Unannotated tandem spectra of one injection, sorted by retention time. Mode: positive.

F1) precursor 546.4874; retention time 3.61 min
peak 83.0884 9,
peak 100.1137 100,
peak 125.0961 5,
peak 127.1125 9,
peak 184.0664 3,
peak 327.2544 45,
peak 371.2408 7,
peak 385.2564 89,
peak 403.2427 4,
peak 413.2952 5,
peak 427.3087 26,
peak 427.3258 5,
peak 428.3680 7,
peak 429.3656 21,
peak 446.3757 5,
peak 447.3742 7,
peak 497.3449 7,
peak 512.3377 18,
peak 529.3828 18,
peak 546.4890 61

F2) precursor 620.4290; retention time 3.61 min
peak 100.1129 7,
peak 277.2147 3,
peak 284.9631 5,
peak 525.2244 28,
peak 555.2778 4,
peak 560.1625 7,
peak 620.4247 100

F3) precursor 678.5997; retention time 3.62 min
peak 55.0563 1,
peak 83.0835 1,
peak 100.1137 19,
peak 101.1166 1,
peak 184.0743 3,
peak 281.2406 1,
peak 413.2608 1,
peak 561.4628 1,
peak 561.4969 3,
peak 561.5229 1,
peak 579.4025 1,
peak 579.4824 2,
peak 579.5086 2,
peak 618.4049 2,
peak 618.4457 5,
peak 676.4203 1,
peak 678.5991 100

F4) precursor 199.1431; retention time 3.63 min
peak 57.9370 25,
peak 74.9377 11,
peak 98.9583 16,
peak 98.9752 55,
peak 114.0386 10,
peak 115.0310 4,
peak 116.9516 14,
peak 138.9629 4,
peak 140.0039 19,
peak 157.0641 16,
peak 157.0986 4,
peak 157.9743 100,
peak 158.0096 20,
peak 199.1451 71

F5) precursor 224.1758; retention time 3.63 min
peak 74.0988 2,
peak 84.0838 16,
peak 107.9684 10,
peak 122.0700 16,
peak 123.0525 8,
peak 138.9696 3,
peak 140.1225 6,
peak 141.1078 17,
peak 141.1343 8,
peak 150.0287 15,
peak 164.1125 6,
peak 178.0551 13,
peak 182.1264 22,
peak 182.1588 26,
peak 224.1773 100

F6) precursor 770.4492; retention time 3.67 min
peak 100.1133 4,
peak 184.0675 1,
peak 184.0737 2,
peak 184.0808 2,
peak 395.2058 2,
peak 549.2740 9,
peak 671.3312 4,
peak 708.2675 2,
peak 708.3464 2,
peak 710.2408 3,
peak 710.3359 1,
peak 767.9827 2,
peak 770.4376 100

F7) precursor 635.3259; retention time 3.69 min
peak 163.1118 4,
peak 219.1751 6,
peak 223.0482 1,
peak 241.2010 2,
peak 271.2049 2,
peak 279.1148 2,
peak 297.1271 1,
peak 305.0396 2,
peak 353.1765 2,
peak 361.0981 4,
peak 467.1371 8,
peak 523.2020 15,
peak 579.2639 26,
peak 594.1548 3,
peak 618.1946 1,
peak 635.3235 100

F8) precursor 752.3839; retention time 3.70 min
peak 100.1143 11,
peak 652.3469 2,
peak 653.3278 8,
peak 653.3622 2,
peak 653.3979 3,
peak 667.4550 2,
peak 692.3619 1,
peak 752.3917 100

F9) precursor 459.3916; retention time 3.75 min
peak 59.0641 19,
peak 69.0455 6,
peak 88.0790 5,
peak 88.1132 9,
peak 100.1093 12,
peak 147.1205 3,
peak 190.9425 4,
peak 207.2116 4,
peak 213.1825 1,
peak 214.1904 6,
peak 265.2037 1,
peak 279.2176 3,
peak 337.0011 2,
peak 338.9614 3,
peak 360.2170 2,
peak 361.9510 3,
peak 373.1858 7,
peak 399.3021 5,
peak 442.3256 9,
peak 459.3874 100

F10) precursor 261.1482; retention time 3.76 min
peak 98.9754 100,
peak 99.9799 40,
peak 140.0028 24,
peak 141.0049 21,
peak 158.9944 34,
peak 159.0337 31,
peak 159.0786 6,
peak 160.0004 12,
peak 160.0379 43,
peak 201.0226 14,
peak 201.0669 11,
peak 201.0820 7,
peak 201.0953 7,
peak 219.0495 4

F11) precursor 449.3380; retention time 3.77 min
peak 59.0629 55,
peak 100.1125 2,
peak 101.1170 2,
peak 350.3431 2,
peak 449.3420 100

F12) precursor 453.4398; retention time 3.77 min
peak 59.0634 16,
peak 88.1144 20,
peak 100.1108 23,
peak 101.1108 21,
peak 134.0935 2,
peak 142.0828 5,
peak 239.1468 20,
peak 240.1557 11,
peak 265.1432 17,
peak 351.1778 12,
peak 354.3244 32,
peak 393.1666 34,
peak 393.2534 4,
peak 436.2706 9,
peak 436.3848 32,
peak 453.4367 100

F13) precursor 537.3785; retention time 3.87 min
peak 59.0644 11,
peak 100.1101 5,
peak 129.0540 15,
peak 147.0622 3,
peak 147.0669 26,
peak 147.1598 5,
peak 159.0925 7,
peak 281.0569 16,
peak 282.0572 5,
peak 385.2919 100,
peak 385.3126 22,
peak 400.0413 8,
peak 403.3068 63,
peak 477.0069 6,
peak 477.2150 9,
peak 520.1425 22,
peak 520.2278 6

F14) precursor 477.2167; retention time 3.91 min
peak 117.0085 8,
peak 135.0241 3,
peak 147.0191 7,
peak 165.0332 17,
peak 183.0406 25,
peak 198.9915 3,
peak 229.0025 69,
peak 361.0922 6,
peak 379.1066 18,
peak 387.1489 4,
peak 417.1579 21,
peak 435.1700 100,
peak 477.2128 77

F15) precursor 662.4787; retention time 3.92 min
peak 100.1161 15,
peak 119.0839 1,
peak 563.3983 22,
peak 602.4346 13,
peak 626.4142 3,
peak 626.4443 7,
peak 662.4824 100

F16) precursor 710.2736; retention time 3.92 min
peak 100.1132 24,
peak 650.1401 6,
peak 710.2783 100

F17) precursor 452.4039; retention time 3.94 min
peak 83.0900 4,
peak 88.1178 4,
peak 100.1147 8,
peak 133.0871 4,
peak 157.0990 4,
peak 157.1272 3,
peak 174.1472 4,
peak 239.1458 22,
peak 317.1862 3,
peak 319.2565 6,
peak 333.2812 3,
peak 353.1900 7,
peak 353.2292 4,
peak 353.2784 5,
peak 365.1753 8,
peak 365.2467 6,
peak 392.1819 9,
peak 417.3429 5,
peak 417.3698 100,
peak 435.2607 4,
peak 435.3390 4,
peak 435.3832 82

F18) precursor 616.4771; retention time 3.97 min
peak 88.0744 19,
peak 88.1129 48,
peak 100.1109 15,
peak 153.1254 3,
peak 155.1393 3,
peak 185.1617 3,
peak 199.1330 5,
peak 226.1604 4,
peak 255.1591 25,
peak 283.2588 3,
peak 317.1623 3,
peak 319.1996 4,
peak 335.1906 4,
peak 355.2893 3,
peak 383.3101 18,
peak 399.2699 4,
peak 411.3330 3,
peak 427.3065 33,
peak 439.3654 4,
peak 455.3341 8,
peak 478.2210 3,
peak 496.1834 3,
peak 498.1440 3,
peak 498.1624 4,
peak 529.2861 18,
peak 529.3474 4,
peak 538.3120 4,
peak 539.2847 5,
peak 557.1572 36,
peak 557.1847 4,
peak 581.4517 37,
peak 599.2759 3,
peak 599.3208 6,
peak 599.3669 18,
peak 599.4235 5,
peak 616.4788 100

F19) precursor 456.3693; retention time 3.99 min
peak 97.1059 6,
peak 100.1136 11,
peak 123.0764 6,
peak 127.0779 8,
peak 135.1179 7,
peak 161.1391 4,
peak 179.1424 5,
peak 191.1683 4,
peak 207.1718 4,
peak 231.2035 4,
peak 281.2481 3,
peak 309.2377 4,
peak 315.3071 12,
peak 333.3124 35,
peak 335.3265 4,
peak 344.9406 6,
peak 351.3272 30,
peak 361.3029 5,
peak 361.3214 4,
peak 369.2683 4,
peak 395.3525 5,
peak 397.2837 5,
peak 421.0807 5,
peak 421.3124 5,
peak 439.3395 100,
peak 439.3754 11,
peak 456.3726 55

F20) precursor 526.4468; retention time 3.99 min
peak 88.0781 27,
peak 88.1131 100,
peak 89.0640 5,
peak 100.1142 43,
peak 103.0417 3,
peak 133.0896 13,
peak 177.1115 6,
peak 235.1199 13,
peak 327.1997 16,
peak 327.2125 5,
peak 341.1828 40,
peak 406.2459 9,
peak 427.2490 20,
peak 427.3496 7,
peak 473.4276 23,
peak 491.4077 10,
peak 491.4437 17,
peak 509.4122 22

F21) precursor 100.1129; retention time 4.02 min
peak 53.0424 4,
peak 55.0579 100,
peak 83.0879 66,
peak 100.1145 51

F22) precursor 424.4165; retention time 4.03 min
peak 88.1142 7,
peak 89.0636 13,
peak 100.1124 36,
peak 100.1222 16,
peak 133.0809 3,
peak 180.1765 6,
peak 195.1312 18,
peak 208.1713 28,
peak 226.1899 16,
peak 238.1265 9,
peak 239.1384 8,
peak 239.1520 31,
peak 308.2603 9,
peak 323.2372 13,
peak 325.2828 100,
peak 325.3230 21,
peak 407.3049 6,
peak 407.3329 49

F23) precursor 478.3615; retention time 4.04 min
peak 88.0764 41,
peak 88.1132 100

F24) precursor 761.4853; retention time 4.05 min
peak 179.1066 4,
peak 219.1749 86,
peak 688.3912 4,
peak 744.4611 10,
peak 761.4865 100

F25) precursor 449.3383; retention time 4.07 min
peak 59.0634 61,
peak 350.3435 14,
peak 366.1690 3,
peak 449.3394 100

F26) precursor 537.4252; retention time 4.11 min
peak 59.0631 14,
peak 207.0908 1,
peak 282.0349 1,
peak 282.0482 3,
peak 399.0443 2,
peak 417.1675 3,
peak 433.3098 7,
peak 438.2257 2,
peak 438.2876 3,
peak 450.2767 4,
peak 477.3246 6,
peak 537.4294 100

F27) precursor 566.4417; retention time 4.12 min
peak 88.1145 8,
peak 147.1183 4,
peak 161.1329 3,
peak 369.3513 100,
peak 419.3487 5,
peak 461.3623 4,
peak 479.3713 21,
peak 566.4486 57

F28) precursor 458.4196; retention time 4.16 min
peak 88.0765 66,
peak 88.1141 100,
peak 100.1098 5,
peak 100.1164 9,
peak 151.0782 15,
peak 317.1507 11,
peak 398.2930 19,
peak 441.3110 13

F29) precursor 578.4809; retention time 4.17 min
peak 100.1123 5,
peak 263.2327 3,
peak 279.2347 6,
peak 280.2330 10,
peak 281.2414 6,
peak 347.1859 4,
peak 348.1795 11,
peak 391.3561 3,
peak 403.2340 3,
peak 404.2470 11,
peak 419.3542 4,
peak 459.3045 3,
peak 460.3014 14,
peak 461.3650 9,
peak 479.3755 38,
peak 518.3173 4,
peak 525.4666 13,
peak 543.4732 28,
peak 561.4868 100

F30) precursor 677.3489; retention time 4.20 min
peak 59.0630 13,
peak 543.3638 2,
peak 558.1708 3,
peak 579.5364 2,
peak 616.1793 5,
peak 617.1798 60,
peak 617.4063 2,
peak 617.4448 3,
peak 619.4028 2,
peak 677.3458 100

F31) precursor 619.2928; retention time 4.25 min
peak 117.0107 2,
peak 361.1611 1,
peak 417.2253 3,
peak 463.1789 2,
peak 507.1671 3,
peak 533.2217 2,
peak 559.0546 1,
peak 563.2314 5,
peak 589.2803 14,
peak 617.3318 1,
peak 619.2937 100

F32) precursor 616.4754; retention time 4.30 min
peak 59.0624 2,
peak 100.1112 3,
peak 171.1015 2,
peak 211.2038 2,
peak 213.1174 3,
peak 227.1287 20,
peak 371.2399 17,
peak 411.3440 31,
peak 427.2995 6,
peak 455.3357 69,
peak 483.3662 4,
peak 497.1437 4,
peak 557.1502 2,
peak 557.1686 5,
peak 581.4405 65,
peak 599.4362 6,
peak 599.4653 3,
peak 616.4766 100

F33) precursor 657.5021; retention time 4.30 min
peak 59.0642 8,
peak 100.1118 3,
peak 101.1178 2,
peak 219.1735 1,
peak 422.2256 2,
peak 464.4266 2,
peak 592.3819 4,
peak 597.2385 1,
peak 597.4202 29,
peak 598.4187 2,
peak 612.4243 2,
peak 612.4564 2,
peak 619.3895 3,
peak 619.4194 1,
peak 621.4001 4,
peak 621.4514 3,
peak 640.3679 2,
peak 640.4750 1,
peak 657.5021 100

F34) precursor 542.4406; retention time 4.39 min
peak 100.1131 19,
peak 196.9748 12,
peak 206.9922 6,
peak 222.9854 8,
peak 225.0052 31,
peak 235.0224 17,
peak 237.0409 18,
peak 253.0342 23,
peak 477.2836 9,
peak 486.2683 6,
peak 495.3046 27,
peak 507.3353 100,
peak 507.3586 6,
peak 524.3629 6,
peak 525.3491 13,
peak 542.4395 42

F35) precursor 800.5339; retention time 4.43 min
peak 184.0729 22,
peak 392.2832 4,
peak 720.5377 5,
peak 738.4933 3,
peak 782.5627 100

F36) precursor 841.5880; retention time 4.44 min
peak 100.1120 51,
peak 184.0737 21,
peak 185.0773 5,
peak 413.2767 5,
peak 504.4061 9,
peak 512.4544 37,
peak 636.4356 10,
peak 654.4230 14,
peak 666.4159 10,
peak 674.4678 10,
peak 695.5081 51,
peak 697.5204 7,
peak 737.3953 11,
peak 779.4223 15,
peak 779.4783 26,
peak 781.4030 11,
peak 781.4276 82,
peak 781.4649 100,
peak 811.4812 19

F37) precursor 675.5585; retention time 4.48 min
peak 184.0730 100,
peak 185.0761 32,
peak 186.0778 13,
peak 303.3036 3,
peak 321.3140 6,
peak 338.3413 41,
peak 657.5239 4

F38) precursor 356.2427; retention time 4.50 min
peak 84.0833 6,
peak 88.1120 4,
peak 100.1148 14,
peak 262.2516 3,
peak 322.3140 23,
peak 338.3383 7,
peak 339.3428 100,
peak 356.2388 23

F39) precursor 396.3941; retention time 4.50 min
peak 59.0633 100,
peak 84.0789 3,
peak 100.1144 7,
peak 295.1895 5

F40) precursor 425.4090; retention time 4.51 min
peak 88.0768 79,
peak 88.1131 100,
peak 100.1143 17,
peak 102.1254 6,
peak 208.1686 6,
peak 325.2900 23,
peak 326.2939 38

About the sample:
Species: Homo sapiens
Method: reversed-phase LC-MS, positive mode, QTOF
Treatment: rest
Clinical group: healthy control
Material: plasma
Project: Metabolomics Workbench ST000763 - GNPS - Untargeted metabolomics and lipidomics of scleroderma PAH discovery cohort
